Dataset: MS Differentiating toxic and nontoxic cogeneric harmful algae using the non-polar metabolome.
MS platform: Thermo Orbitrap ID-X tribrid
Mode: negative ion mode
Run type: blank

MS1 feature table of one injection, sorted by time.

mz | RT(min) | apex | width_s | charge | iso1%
1506.728 | 11.74 | 5.8e4 | 7 | - | -
718.856 | 11.74 | 5.5e4 | 7 | - | -
1201.287 | 11.74 | 5.2e4 | 5 | - | -
854.831 | 11.74 | 4.2e4 | 7 | - | -
604.871 | 11.75 | 8.9e4 | 8 | - | -
929.337 | 11.75 | 8.4e4 | 6 | 2 | 130
991.809 | 11.75 | 8.3e4 | 7 | - | -
1269.275 | 11.75 | 8.0e4 | 6 | - | -
1195.771 | 11.75 | 7.8e4 | 6 | 1 | 32
1161.778 | 11.75 | 7.3e4 | 6 | - | -
1310.754 | 11.75 | 7.1e4 | 3 | - | -
895.343 | 11.75 | 6.5e4 | 7 | 2 | 98
1540.722 | 11.75 | 5.6e4 | 3 | - | -
1065.312 | 11.75 | 5.5e4 | 6 | 2 | 137
1167.294 | 11.75 | 5.2e4 | 5 | - | -
1472.735 | 11.75 | 5.1e4 | 5 | 1 | 66
930.839 | 11.75 | 4.8e4 | 6 | - | -
834.845 | 11.75 | 4.7e4 | 12 | - | -
1608.708 | 11.75 | 4.6e4 | 3 | - | -
1140.786 | 11.75 | 4.1e4 | 5 | - | -
740.846 | 11.76 | 1.0e5 | 8 | - | -
861.350 | 11.76 | 9.7e4 | 5 | 2 | 134
759.368 | 11.76 | 9.6e4 | 4 | - | -
1404.748 | 11.76 | 7.4e4 | 6 | - | -
725.374 | 11.76 | 7.3e4 | 6 | - | -
1133.300 | 11.76 | 6.7e4 | 4 | 2 | 88
173.436 | 11.76 | 4.9e4 | 4 | - | -
1106.792 | 11.76 | 4.9e4 | 6 | - | -
1331.747 | 11.76 | 4.9e4 | 7 | - | -
1263.758 | 11.76 | 4.6e4 | 6 | 1 | 69
1012.797 | 11.76 | 4.5e4 | 8 | - | -
786.843 | 11.76 | 4.2e4 | 9 | - | -
970.817 | 11.76 | 4.1e4 | 5 | - | -
1333.752 | 11.76 | 4.1e4 | 6 | - | -
1371.255 | 11.76 | 4.0e4 | 4 | - | -
793.362 | 11.77 | 1.1e5 | 7 | - | -
808.834 | 11.77 | 9.1e4 | 7 | - | -
944.809 | 11.77 | 8.3e4 | 5 | - | -
1370.753 | 11.77 | 8.2e4 | 4 | 1 | 33
651.870 | 11.77 | 7.6e4 | 12 | - | -
963.331 | 11.77 | 7.4e4 | 6 | - | -
536.885 | 11.77 | 7.3e4 | 8 | - | -
876.822 | 11.77 | 6.3e4 | 9 | - | -
800.847 | 11.77 | 5.0e4 | 5 | - | -
1235.281 | 11.77 | 4.8e4 | 6 | 2 | 75
1174.780 | 11.77 | 4.6e4 | 5 | - | -
925.826 | 11.77 | 4.2e4 | 4 | - | -
963.832 | 11.77 | 4.2e4 | 5 | - | -
1004.809 | 11.77 | 4.1e4 | 4 | - | -
1276.759 | 11.77 | 4.1e4 | 5 | - | -
997.325 | 11.78 | 8.6e4 | 7 | - | -
672.859 | 11.78 | 8.1e4 | 9 | - | -
468.897 | 11.78 | 6.3e4 | 8 | - | -
732.859 | 11.78 | 4.7e4 | 6 | - | -
446.906 | 11.78 | 4.3e4 | 5 | - | -
378.918 | 11.79 | 5.1e4 | 4 | - | -
582.880 | 11.79 | 4.3e4 | 7 | - | -
868.835 | 11.79 | 4.1e4 | 6 | - | -
397.889 | 11.80 | 6.7e4 | 5 | - | -
514.894 | 11.81 | 4.7e4 | 8 | - | -
1002.779 | 11.82 | 5.5e4 | 4 | - | -
362.940 | 11.82 | 4.0e4 | 4 | - | -
798.817 | 11.83 | 1.0e5 | 4 | - | -
866.804 | 11.83 | 8.3e4 | 4 | - | -
934.792 | 11.83 | 7.9e4 | 4 | - | -
730.829 | 11.84 | 1.1e5 | 4 | - | -
594.854 | 11.84 | 9.6e4 | 4 | - | -
526.868 | 11.84 | 9.5e4 | 4 | - | -
662.841 | 11.84 | 9.2e4 | 3 | - | -
390.892 | 11.85 | 9.6e4 | 5 | - | -
254.917 | 11.85 | 9.3e4 | 6 | - | -
668.798 | 11.85 | 4.6e4 | 3 | - | -
464.836 | 11.85 | 4.4e4 | 4 | - | -
322.904 | 11.86 | 7.0e4 | 6 | - | -
260.874 | 11.88 | 4.5e4 | 6 | - | -
200.859 | 11.90 | 6.1e4 | 4 | - | -
173.926 | 11.91 | 6.5e4 | 5 | - | -
